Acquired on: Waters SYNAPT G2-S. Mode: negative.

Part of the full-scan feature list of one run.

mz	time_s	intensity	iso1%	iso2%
928.526	471	1.3e3	-	-
490.242	471	1.3e3	-	-
659.342	471	1.1e3	-	-
909.547	471	9.4e2	-	-
489.285	471	6.1e2	-	-
586.241	471	5.9e2	-	-
408.056	471	5.8e2	-	-
590.273	471	5.7e2	-	-
301.217	471	5.1e2	-	-
305.178	471	4.4e2	-	-
939.486	471	4.3e2	-	-
403.248	472	2.5e3	29	-
516.273	472	7.0e2	-	-
844.685	472	4.6e2	-	-
487.341	474	3.2e3	31	-
457.295	474	2.8e3	25	-
607.285	475	3.6e3	38	-
327.217	475	3.6e3	-	-
485.326	475	3.4e3	-	-
174.956	475	2.6e3	-	-
675.272	475	1.7e3	-	-
553.315	475	1.0e3	-	-
704.239	475	9.2e2	-	-
180.973	475	8.3e2	-	-
242.943	475	7.6e2	-	-
547.326	475	6.6e2	-	-
449.253	475	6.5e2	-	-
511.271	475	6.4e2	-	-
531.277	475	5.7e2	-	-
594.276	475	5.7e2	-	-
378.918	475	4.7e2	-	-
112.986	476	2.6e3	-	-
613.300	476	2.5e3	45	-
349.200	476	2.5e3	-	-
592.263	476	1.8e3	-	-
384.934	476	5.7e2	-	-
299.142	476	5.5e2	-	-
331.192	476	5.3e2	-	-
417.188	476	4.5e2	-	-
589.301	477	2.3e3	43	-
351.181	477	2.2e3	-	-
395.207	477	1.8e3	-	-
316.948	477	9.7e2	-	-
130.966	477	9.5e2	-	-
307.154	477	7.4e2	-	-
583.289	477	6.9e2	-	-
660.249	477	6.0e2	-	-
538.316	477	5.1e2	-	-
248.960	478	1.6e3	-	-
319.155	478	1.3e3	-	-
533.310	478	9.5e2	-	-
611.283	478	9.5e2	55	-
639.309	478	8.8e2	-	-
452.922	478	5.8e2	-	-
772.225	478	4.8e2	-	-
168.990	478	4.6e2	-	-
609.225	479	3.5e3	-	-
400.216	479	1.6e3	-	-
603.210	479	9.0e2	-	-
745.197	479	8.1e2	-	-
463.223	480	1.9e3	-	-
677.214	480	1.8e3	-	-
809.465	480	1.4e3	-	-
599.322	480	7.5e2	-	-
490.235	480	7.0e2	-	-
505.314	480	5.0e2	-	-
474.291	480	4.7e2	-	-
153.092	480	4.5e2	-	-
261.150	480	4.4e2	-	-
567.293	481	3.9e3	33	-
469.294	481	2.6e3	-	-
503.297	481	1.8e3	-	-
281.139	481	1.1e3	-	-
361.165	481	9.2e2	-	-
425.305	481	6.5e2	-	-
767.455	481	5.1e2	-	-
249.151	481	5.0e2	-	-
291.161	482	4.1e3	-	-
611.240	482	3.0e3	-	-
679.228	482	1.3e3	31	-
312.131	482	1.3e3	-	-
537.283	482	1.1e3	-	-
816.567	482	1.1e3	-	-
223.134	482	9.9e2	-	-
375.180	482	4.9e2	-	-
565.263	482	4.7e2	-	-
677.288	483	2.7e3	-	-
313.238	483	1.8e3	-	-
531.287	483	1.7e3	-	-
813.547	483	1.2e3	-	-
387.253	483	1.2e3	-	-
524.302	483	1.1e3	-	-
745.275	483	1.1e3	-	-
603.282	483	1.0e3	-	-
613.245	483	1.0e3	-	-
465.237	483	9.9e2	-	-
489.243	483	9.1e2	-	-
435.202	483	7.2e2	-	-
540.330	483	6.4e2	-	-
599.271	483	5.5e2	-	-
555.294	485	3.5e3	33	-
461.253	485	3.0e3	36	-
463.306	485	1.9e3	-	-
337.118	485	1.3e3	-	-
623.280	485	1.2e3	-	-
855.468	485	5.8e2	-	-
862.551	485	4.3e2	-	-
487.342	486	3.8e3	-	-
569.268	486	2.3e3	39	-
255.160	486	1.1e3	-	-
379.122	486	1.1e3	-	-
361.202	486	7.4e2	-	-
165.979	486	7.4e2	-	-
637.257	486	5.9e2	-	-
805.589	486	5.1e2	-	-
953.534	487	2.2e3	-	-
381.265	487	1.4e3	-	-
678.291	487	8.0e2	-	-
533.281	487	6.1e2	-	-
473.293	487	6.0e2	-	-
687.276	487	5.8e2	-	-
614.267	487	5.7e2	-	-
319.155	488	3.1e3	-	-
555.329	488	1.8e3	-	-
613.334	488	8.1e2	60	-
163.034	488	6.5e2	-	-
509.261	488	6.1e2	-	-
297.106	488	5.6e2	-	-
771.635	488	4.9e2	-	-
445.222	488	4.8e2	-	-
1021.519	488	4.7e2	-	-
421.170	488	4.2e2	-	-
527.259	489	1.5e3	-	-
778.557	489	1.3e3	-	-
600.321	489	5.1e2	-	-
312.634	489	5.0e2	-	-
852.571	489	4.7e2	-	-
445.185	489	4.7e2	-	-
797.651	489	4.6e2	-	-
251.132	490	3.8e3	-	-
403.248	490	3.6e3	-	-
463.223	490	3.1e3	-	-
677.212	490	1.9e3	-	-
465.222	490	1.4e3	-	-
535.222	490	1.3e3	-	-
928.528	490	1.3e3	-	-
501.253	490	1.1e3	-	-
489.232	490	1.1e3	-	-
770.565	490	9.7e2	-	-
902.510	490	9.3e2	-	-
377.232	490	8.0e2	-	-
521.347	490	5.9e2	-	-
806.581	490	5.1e2	-	-
530.322	490	4.8e2	-	-
351.074	490	4.6e2	-	-
263.130	491	1.1e3	-	-
316.631	491	7.1e2	-	-
480.307	491	6.5e2	-	-
858.676	491	4.7e2	-	-
665.425	492	2.0e3	-	-
485.326	492	1.3e3	-	-
675.273	492	7.4e2	-	-
589.333	492	6.0e2	-	-
832.659	492	5.6e2	-	-
833.607	492	4.4e2	-	-
477.277	493	3.8e3	-	-
611.241	493	3.7e3	-	-
539.299	493	3.2e3	-	-
679.228	493	1.9e3	-	-
377.197	493	1.4e3	33	-
491.235	493	1.2e3	-	-
901.575	493	1.1e3	-	-
974.523	493	8.4e2	-	-
492.237	493	8.0e2	-	-
399.186	493	7.4e2	-	-
607.285	493	6.8e2	-	-
903.517	493	6.2e2	-	-
637.164	493	5.9e2	-	-
329.152	494	2.8e3	17	-
553.277	494	2.4e3	33	-
351.216	494	2.2e3	-	-
371.156	494	2.1e3	-	-
457.256	494	1.6e3	-	-
313.157	494	1.2e3	-	-
537.236	494	1.1e3	-	-
615.183	494	7.7e2	-	-
361.274	494	7.3e2	-	-
533.225	494	6.5e2	-	-
283.110	494	6.5e2	-	-
514.256	494	6.2e2	-	-
773.529	494	4.3e2	-	-
389.269	496	3.6e3	-	-
718.537	496	4.2e2	-	-
492.257	497	3.0e3	-	-
930.544	497	2.7e3	64	-
1164.836	497	1.4e3	-	-
1192.865	497	1.4e3	65	89
497.288	497	1.0e3	-	-
489.319	497	6.3e2	-	-
507.368	497	6.1e2	-	-
